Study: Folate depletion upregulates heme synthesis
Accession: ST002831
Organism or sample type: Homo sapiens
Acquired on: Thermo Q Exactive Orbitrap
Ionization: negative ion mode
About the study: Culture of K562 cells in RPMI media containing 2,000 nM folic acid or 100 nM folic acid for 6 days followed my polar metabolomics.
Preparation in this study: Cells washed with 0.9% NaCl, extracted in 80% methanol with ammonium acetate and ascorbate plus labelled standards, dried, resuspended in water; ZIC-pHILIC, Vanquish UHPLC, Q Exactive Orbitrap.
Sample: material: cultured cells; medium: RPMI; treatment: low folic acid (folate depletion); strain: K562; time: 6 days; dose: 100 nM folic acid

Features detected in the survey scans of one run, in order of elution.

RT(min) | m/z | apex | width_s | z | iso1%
4.80 | 147.045 | 3.8e5 | 15 | - | -
4.80 | 170.092 | 3.7e5 | 15 | - | -
4.80 | 286.057 | 2.7e5 | 55 | - | -
4.80 | 277.056 | 2.1e5 | 51 | - | -
4.80 | 115.040 | 1.2e5 | 52 | - | -
4.80 | 152.035 | 1.1e5 | 63 | - | -
4.80 | 157.033 | 1.1e5 | 22 | - | -
4.80 | 239.140 | 8.6e4 | 62 | - | -
4.80 | 320.062 | 8.5e4 | 52 | - | -
4.80 | 292.031 | 7.3e4 | 15 | - | -
4.82 | 277.020 | 6.9e5 | 17 | 1 | 11
4.82 | 249.025 | 1.3e5 | 17 | - | -
4.82 | 520.094 | 8.7e4 | 13 | - | -
4.84 | 220.046 | 6.8e5 | 20 | - | -
4.84 | 429.079 | 4.5e5 | 18 | 1 | 19
4.84 | 109.041 | 3.5e5 | 17 | - | -
4.84 | 230.067 | 3.5e5 | 24 | - | -
4.84 | 305.051 | 2.8e5 | 37 | - | -
4.84 | 273.072 | 1.9e5 | 24 | - | -
4.84 | 83.014 | 1.3e5 | 17 | - | -
4.84 | 415.063 | 1.3e5 | 12 | - | -
4.84 | 327.083 | 1.2e5 | 30 | - | -
4.84 | 273.061 | 1.1e5 | 18 | - | -
4.84 | 169.098 | 9.9e4 | 87 | - | -
4.84 | 492.099 | 8.9e4 | 11 | - | -
4.84 | 173.096 | 8.3e4 | 15 | - | -
4.84 | 401.047 | 7.6e4 | 12 | - | -
4.84 | 241.046 | 7.2e4 | 22 | - | -
4.87 | 181.051 | 6.6e5 | 19 | - | -
4.87 | 351.057 | 4.7e5 | 19 | 1 | 14
4.87 | 297.073 | 1.7e5 | 39 | - | -
4.87 | 411.066 | 1.6e5 | 13 | - | -
4.87 | 135.020 | 1.1e5 | 15 | - | -
4.87 | 367.031 | 9.5e4 | 17 | - | -
4.87 | 285.109 | 8.9e4 | 15 | - | -
4.91 | 139.015 | 7.1e5 | 17 | - | -
4.91 | 212.056 | 5.1e5 | 20 | - | -
4.91 | 289.056 | 3.5e5 | 38 | 1 | 12
4.91 | 229.046 | 3.0e5 | 19 | - | -
4.91 | 125.035 | 2.5e5 | 52 | - | -
4.91 | 249.061 | 1.8e5 | 22 | - | -
4.91 | 105.019 | 1.7e5 | 69 | - | -
4.91 | 341.099 | 1.3e5 | 25 | - | -
4.91 | 310.081 | 8.9e4 | 14 | - | -
4.91 | 199.036 | 8.5e4 | 24 | - | -
4.91 | 238.035 | 7.3e4 | 43 | - | -
4.94 | 240.051 | 6.0e5 | 36 | 1 | 13
4.94 | 203.039 | 5.4e5 | 33 | - | -
4.94 | 182.009 | 4.5e5 | 17 | - | -
4.94 | 385.041 | 4.0e5 | 10 | 1 | 20
4.94 | 172.958 | 4.0e5 | 9 | - | -
4.94 | 328.039 | 3.7e5 | 4 | - | -
4.94 | 311.088 | 3.7e5 | 17 | 1 | 12
4.94 | 112.988 | 3.2e5 | 15 | - | -
4.94 | 287.041 | 2.7e5 | 28 | - | -
4.94 | 283.057 | 1.4e5 | 29 | - | -
4.94 | 186.013 | 1.2e5 | 19 | - | -
4.94 | 274.026 | 1.2e5 | 11 | - | -
4.94 | 261.025 | 1.2e5 | 55 | - | -
4.94 | 113.996 | 1.1e5 | 13 | - | -
4.94 | 266.029 | 9.4e4 | 29 | - | -
4.94 | 211.072 | 8.6e4 | 26 | - | -
4.94 | 399.057 | 8.1e4 | 46 | - | -
4.94 | 194.046 | 7.9e4 | 17 | - | -
4.94 | 234.062 | 7.8e4 | 16 | - | -
4.96 | 335.081 | 7.6e4 | 30 | - | -
4.98 | 112.040 | 1.3e5 | 48 | - | -
5.02 | 140.035 | 5.8e5 | 28 | 1 | 8
5.02 | 193.014 | 3.1e5 | 26 | - | -
5.02 | 224.017 | 1.4e5 | 23 | - | -
5.02 | 318.046 | 1.1e5 | 24 | - | -
5.02 | 197.020 | 1.0e5 | 26 | - | -
5.02 | 213.032 | 1.0e5 | 22 | - | -
5.02 | 170.009 | 8.8e4 | 35 | - | -
5.02 | 377.036 | 7.5e4 | 17 | - | -
5.04 | 328.067 | 1.2e5 | 34 | - | -
5.05 | 210.041 | 7.6e5 | 43 | 1 | 9
5.05 | 212.033 | 3.0e5 | 26 | - | -
5.05 | 169.025 | 2.9e5 | 26 | - | -
5.05 | 86.025 | 2.9e5 | 28 | - | -
5.05 | 265.056 | 1.6e5 | 31 | - | -
5.05 | 236.077 | 1.3e5 | 16 | - | -
5.05 | 279.014 | 1.3e5 | 21 | - | -
5.05 | 362.062 | 1.2e5 | 22 | - | -
5.05 | 183.030 | 1.1e5 | 58 | - | -
5.05 | 257.030 | 8.7e4 | 25 | - | -
5.05 | 445.071 | 7.8e4 | 15 | - | -
5.07 | 242.030 | 1.3e5 | 34 | - | -
5.09 | 137.024 | 5.3e5 | 22 | - | -
5.09 | 311.041 | 4.2e5 | 36 | 1 | 17
5.09 | 210.002 | 3.8e5 | 28 | - | -
5.09 | 177.040 | 2.9e5 | 28 | - | -
5.09 | 321.046 | 2.1e5 | 22 | 1 | 4
5.09 | 302.051 | 1.9e5 | 35 | - | -
5.09 | 299.088 | 1.2e5 | 31 | - | -
5.09 | 427.061 | 1.2e5 | 16 | - | -
5.09 | 95.025 | 9.1e4 | 13 | - | -
5.11 | 349.041 | 1.5e5 | 27 | - | -
5.13 | 136.028 | 6.8e5 | 17 | - | -
5.13 | 228.051 | 6.0e5 | 43 | - | -
